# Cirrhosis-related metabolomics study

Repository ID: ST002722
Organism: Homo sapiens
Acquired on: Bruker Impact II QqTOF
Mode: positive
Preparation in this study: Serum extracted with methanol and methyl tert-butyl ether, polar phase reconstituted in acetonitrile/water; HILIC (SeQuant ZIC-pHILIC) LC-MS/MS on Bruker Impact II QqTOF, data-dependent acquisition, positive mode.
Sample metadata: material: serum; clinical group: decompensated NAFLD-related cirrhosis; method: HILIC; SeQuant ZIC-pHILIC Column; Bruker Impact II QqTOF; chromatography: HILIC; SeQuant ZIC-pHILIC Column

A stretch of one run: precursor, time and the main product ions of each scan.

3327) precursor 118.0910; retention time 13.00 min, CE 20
118.0869:100

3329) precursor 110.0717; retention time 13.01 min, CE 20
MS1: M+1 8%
82.0519:100 110.0716:82

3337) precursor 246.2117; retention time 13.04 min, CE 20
81.0702:69 88.0759:100 228.1944:69

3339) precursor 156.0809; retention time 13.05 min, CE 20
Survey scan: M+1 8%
81.0451:3 82.0523:12 83.0603:21 93.0449:8 95.0608:8 98.9753:3 110.0719:100 111.0555:4 111.0751:5 156.0782:10

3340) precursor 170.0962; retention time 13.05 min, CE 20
68.0494:7 81.0446:3 82.0648:2 83.0604:10 95.0605:24 96.0682:100 97.0758:18 109.0766:31 110.0805:2 124.0878:11 125.0717:6 126.1031:19 127.1064:2 153.0661:2 170.0931:47

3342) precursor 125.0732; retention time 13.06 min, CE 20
96.0679:100

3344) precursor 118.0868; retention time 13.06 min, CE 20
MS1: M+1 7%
118.0869:100

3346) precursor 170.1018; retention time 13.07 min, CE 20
68.0494:5 81.0443:2 82.0647:3 83.0604:8 95.0606:28 96.0684:100 97.0752:17 109.0764:32 110.0794:3 124.0881:11 125.0715:7 126.1033:20 153.0676:2

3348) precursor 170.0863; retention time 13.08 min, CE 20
68.0494:7 81.0446:5 83.0602:6 95.0605:27 96.0681:100 97.0751:19 109.0767:29 110.0790:2 124.0875:15 125.0722:6 126.1035:22 153.0689:2

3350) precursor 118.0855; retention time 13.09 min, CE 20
118.0867:100

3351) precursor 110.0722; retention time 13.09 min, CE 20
82.0530:85 110.0719:100

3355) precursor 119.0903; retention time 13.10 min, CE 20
118.0868:100

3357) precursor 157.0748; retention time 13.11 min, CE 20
68.0496:3 81.0449:3 82.0521:9 83.0604:23 93.0448:10 95.0607:10 98.9752:2 110.0718:100 111.0557:3 111.0742:7

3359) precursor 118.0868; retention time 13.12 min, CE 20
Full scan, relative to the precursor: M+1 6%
118.0878:100

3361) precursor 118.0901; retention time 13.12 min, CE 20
118.0867:100

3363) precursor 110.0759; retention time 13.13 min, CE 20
82.0524:100 83.0605:97

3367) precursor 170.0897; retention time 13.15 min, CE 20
68.0493:5 81.0439:2 82.0653:2 83.0600:9 95.0606:26 96.0684:100 97.0756:18 109.0766:31 110.0803:2 124.0876:10 125.0713:8 126.1036:17 153.0674:2 170.0933:40

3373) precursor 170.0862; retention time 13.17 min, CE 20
68.0492:9 81.0441:3 83.0604:9 95.0604:29 96.0682:100 97.0759:19 109.0766:33 110.0802:2 124.0876:12 125.0711:8 126.1032:19

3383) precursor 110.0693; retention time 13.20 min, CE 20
82.0527:100

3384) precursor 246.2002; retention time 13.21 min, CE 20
228.1959:100

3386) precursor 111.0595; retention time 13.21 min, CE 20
82.0523:100

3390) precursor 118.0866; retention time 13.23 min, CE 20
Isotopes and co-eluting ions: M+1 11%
118.0864:100

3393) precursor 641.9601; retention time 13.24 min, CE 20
537.9459:100 579.9509:76

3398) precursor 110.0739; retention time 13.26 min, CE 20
82.0526:68 83.0602:100

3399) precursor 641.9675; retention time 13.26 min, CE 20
579.9537:100

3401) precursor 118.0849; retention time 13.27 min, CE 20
118.0868:100

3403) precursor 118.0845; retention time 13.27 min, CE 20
118.0869:100

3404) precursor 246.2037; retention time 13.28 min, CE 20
88.0748:34 246.2064:100

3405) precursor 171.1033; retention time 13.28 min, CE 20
68.0492:6 81.0457:3 83.0604:8 95.0605:30 96.0681:100 97.0750:17 109.0766:34 110.0791:2 124.0875:12 125.0712:9 126.1035:14

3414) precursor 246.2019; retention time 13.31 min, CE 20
246.2068:100

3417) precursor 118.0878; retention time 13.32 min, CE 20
118.0870:100

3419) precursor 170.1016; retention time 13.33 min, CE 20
68.0494:8 81.0441:3 83.0597:8 95.0605:34 96.0681:100 97.0754:18 109.0767:36 110.0791:3 124.0879:15 125.0713:8 126.1037:22

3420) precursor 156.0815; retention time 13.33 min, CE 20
81.0443:3 82.0529:8 83.0601:21 93.0447:13 95.0607:8 98.9766:3 110.0718:100 111.0556:4 111.0749:6

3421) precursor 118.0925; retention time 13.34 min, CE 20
118.0869:100

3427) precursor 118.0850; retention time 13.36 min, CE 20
118.0868:100

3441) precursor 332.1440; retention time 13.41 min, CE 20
332.1389:100

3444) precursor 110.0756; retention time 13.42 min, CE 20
82.0524:100

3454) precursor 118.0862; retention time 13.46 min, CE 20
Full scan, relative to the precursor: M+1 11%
118.0871:100

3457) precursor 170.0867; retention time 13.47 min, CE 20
68.0493:7 83.0605:10 95.0606:31 96.0681:100 97.0749:17 109.0765:31 124.0871:13 125.0716:7 126.1032:19

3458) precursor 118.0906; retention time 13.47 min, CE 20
118.0869:100

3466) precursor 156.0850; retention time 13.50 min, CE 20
81.0448:3 82.0527:9 83.0600:22 93.0448:13 95.0598:8 98.9750:3 110.0720:100 111.0749:8

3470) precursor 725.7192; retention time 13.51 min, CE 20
144.1020:100

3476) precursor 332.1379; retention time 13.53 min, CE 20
332.1407:100

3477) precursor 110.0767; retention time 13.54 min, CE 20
82.0525:100

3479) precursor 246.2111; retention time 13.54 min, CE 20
88.0759:100

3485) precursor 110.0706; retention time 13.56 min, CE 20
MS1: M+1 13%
110.0714:100

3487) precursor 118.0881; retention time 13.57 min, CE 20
118.0864:100

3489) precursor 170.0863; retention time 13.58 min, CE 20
68.0495:6 83.0606:7 95.0606:30 96.0683:100 97.0758:18 109.0765:33 124.0876:19 125.0708:8 126.1037:17

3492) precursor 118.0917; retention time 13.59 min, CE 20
118.0865:100

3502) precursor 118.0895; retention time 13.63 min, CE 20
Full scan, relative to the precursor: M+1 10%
118.0869:100

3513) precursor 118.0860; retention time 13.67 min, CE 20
118.0868:100

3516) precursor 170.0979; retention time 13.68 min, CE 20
68.0496:8 83.0607:13 95.0605:34 96.0686:100 97.0757:21 109.0763:42 124.0875:20 125.0719:9 126.1041:18

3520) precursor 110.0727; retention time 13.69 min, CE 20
83.0608:100

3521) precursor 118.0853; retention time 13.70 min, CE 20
118.0871:100

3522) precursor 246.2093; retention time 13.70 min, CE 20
88.0752:19 246.2068:100

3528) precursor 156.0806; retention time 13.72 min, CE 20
81.0449:3 82.0528:9 83.0605:23 93.0452:14 95.0611:8 98.9763:3 110.0719:100 111.0574:4 111.0748:7 156.0778:10

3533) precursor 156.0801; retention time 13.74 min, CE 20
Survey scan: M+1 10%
81.0447:3 82.0526:11 83.0604:19 93.0446:11 95.0605:7 98.9750:3 110.0717:100 111.0753:4 156.0772:8

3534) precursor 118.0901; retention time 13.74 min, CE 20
118.0863:100

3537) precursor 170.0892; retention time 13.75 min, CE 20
83.0600:10 95.0605:26 96.0684:100 97.0753:13 109.0768:38 124.0881:17 125.0710:9 126.1038:10

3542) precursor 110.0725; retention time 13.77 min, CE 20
83.0610:100

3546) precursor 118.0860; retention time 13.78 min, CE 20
118.0870:100

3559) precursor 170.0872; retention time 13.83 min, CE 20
83.0601:11 95.0599:27 96.0682:100 97.0762:19 109.0766:36 124.0879:15 125.0720:11 126.1037:18

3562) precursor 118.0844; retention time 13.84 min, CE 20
118.0868:100
